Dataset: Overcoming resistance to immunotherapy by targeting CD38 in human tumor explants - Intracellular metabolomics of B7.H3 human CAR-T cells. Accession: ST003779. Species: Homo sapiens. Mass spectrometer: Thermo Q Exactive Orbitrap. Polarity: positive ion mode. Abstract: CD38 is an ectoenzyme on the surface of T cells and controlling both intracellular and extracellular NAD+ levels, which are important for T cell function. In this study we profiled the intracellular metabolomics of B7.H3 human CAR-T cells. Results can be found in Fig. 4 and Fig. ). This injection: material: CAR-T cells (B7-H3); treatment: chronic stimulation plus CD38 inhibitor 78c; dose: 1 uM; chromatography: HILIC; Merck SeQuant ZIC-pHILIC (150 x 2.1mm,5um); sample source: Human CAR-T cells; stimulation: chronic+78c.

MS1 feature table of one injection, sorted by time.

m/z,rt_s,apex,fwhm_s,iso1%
168.077,239,1.0e6,6,-
180.112,239,9.8e5,5,-
153.077,239,9.6e5,7,-
144.113,239,9.6e5,5,-
152.119,239,9.5e5,8,-
189.114,239,9.5e5,5,-
131.082,239,9.3e5,6,-
178.098,239,8.9e5,5,-
192.088,239,8.4e5,7,-
150.066,239,8.4e5,5,-
142.061,239,8.4e5,8,-
125.108,239,8.0e5,5,-
219.124,239,7.8e5,6,-
233.114,239,7.8e5,5,-
221.104,239,7.7e5,6,-
177.077,239,7.6e5,7,-
139.050,239,7.4e5,45,-
210.088,239,7.4e5,65,-
207.087,239,7.3e5,6,-
263.125,239,7.1e5,5,-
241.119,239,6.8e5,8,-
230.104,239,6.6e5,8,-
230.140,239,6.6e5,5,-
129.066,239,6.5e5,5,-
180.060,239,6.5e5,12,-
200.103,239,6.5e5,34,-
187.098,239,6.5e5,6,-
123.092,239,6.4e5,10,-
108.056,239,6.3e5,9,-
200.092,239,6.2e5,19,-
217.109,239,6.2e5,8,-
214.109,239,6.0e5,6,-
298.141,239,6.0e5,7,-
176.082,239,5.4e5,6,-
214.119,239,5.4e5,10,-
243.135,239,5.2e5,8,-
141.103,239,5.1e5,7,-
198.124,239,5.1e5,8,-
173.083,239,5.0e5,5,-
261.109,239,4.8e5,8,-
